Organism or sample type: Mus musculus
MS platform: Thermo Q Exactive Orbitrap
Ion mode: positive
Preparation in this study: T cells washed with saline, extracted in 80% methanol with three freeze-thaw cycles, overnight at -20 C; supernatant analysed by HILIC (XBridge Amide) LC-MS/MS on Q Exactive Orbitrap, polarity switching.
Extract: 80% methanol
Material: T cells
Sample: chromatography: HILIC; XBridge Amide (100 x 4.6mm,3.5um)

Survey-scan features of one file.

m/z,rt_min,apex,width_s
814.557,3.86,1.5e5,13
301.205,3.86,1.5e5,23
311.066,3.86,9.3e4,13
181.097,3.86,7.8e4,85
541.262,3.88,6.5e5,8
284.325,3.88,1.9e5,8
389.280,3.88,1.5e5,7
673.339,3.88,1.2e5,12
199.144,3.88,1.1e5,167
842.660,3.91,2.0e5,35
437.236,3.91,1.3e5,10
730.572,3.94,3.8e5,70
680.479,3.94,1.9e5,16
366.160,3.94,1.4e5,23
283.175,3.94,1.3e5,20
755.574,3.94,1.3e5,33
393.209,3.94,1.3e5,18
143.081,3.94,1.0e5,147
781.590,3.94,8.9e4,28
729.560,3.94,8.0e4,31
132.097,3.97,7.0e5,25
650.644,3.97,2.3e5,35
132.119,3.97,1.6e5,36
802.666,3.97,1.4e5,38
118.082,3.97,1.4e5,13
230.175,3.97,1.2e5,20
190.145,3.97,7.9e4,20
89.107,3.99,6.7e5,152
195.123,3.99,4.2e5,48
744.494,3.99,1.5e5,25
755.537,3.99,1.3e5,12
78.174,3.99,8.5e4,10
795.606,3.99,8.2e4,13
78.615,3.99,7.6e4,7
116.071,4.02,8.5e5,63
132.107,4.02,6.0e5,26
798.597,4.02,1.2e5,16
207.113,4.05,3.1e5,55
174.132,4.05,2.5e5,35
771.511,4.05,1.4e5,18
733.588,4.05,1.2e5,17
182.092,4.05,9.9e4,57
131.090,4.05,9.0e4,45
132.124,4.05,8.2e4,8
251.150,4.05,7.2e4,10
81.729,4.05,6.6e4,10
321.131,4.08,6.9e5,31
414.215,4.08,6.5e5,7
434.312,4.08,2.7e5,13
751.544,4.08,1.6e5,26
349.183,4.08,1.6e5,25
818.636,4.08,1.5e5,15
222.055,4.08,1.3e5,31
183.113,4.08,9.3e4,115
675.514,4.08,7.7e4,23
681.482,4.08,7.4e4,12
781.556,4.08,7.3e4,7
256.175,4.10,6.2e5,40
298.096,4.10,5.2e5,41
239.149,4.10,3.5e5,38
133.099,4.10,3.4e5,65
212.149,4.10,2.7e5,47
812.697,4.10,2.5e5,31
305.157,4.10,2.3e5,31
731.576,4.10,2.0e5,36
772.523,4.10,1.8e5,20
748.525,4.10,1.8e5,21
837.543,4.10,1.6e5,17
170.118,4.10,1.1e5,71
824.650,4.10,1.0e5,20
871.695,4.10,1.0e5,28
83.066,4.10,1.0e5,18
803.670,4.10,9.9e4,33
187.126,4.10,9.1e4,159
179.064,4.10,9.0e4,31
147.168,4.10,8.5e4,31
84.731,4.10,7.9e4,12
727.544,4.10,7.4e4,18
749.583,4.10,7.0e4,22
123.941,4.10,6.9e4,30
277.105,4.13,5.4e5,43
233.078,4.13,2.8e5,48
824.555,4.13,2.4e5,17
261.131,4.13,1.9e5,32
81.618,4.13,1.6e5,18
797.586,4.13,1.1e5,25
173.165,4.13,1.0e5,53
87.735,4.13,9.9e4,17
142.086,4.13,9.2e4,50
158.081,4.13,6.4e4,13
798.539,4.16,5.6e5,26
780.587,4.16,1.8e5,38
776.555,4.16,1.5e5,20
160.116,4.16,1.3e5,28
83.067,4.16,9.1e4,10
758.602,4.16,7.8e4,25
815.560,4.16,5.9e4,8
81.729,4.16,5.5e4,10
803.633,4.16,5.3e4,10
750.623,4.19,6.1e4,12
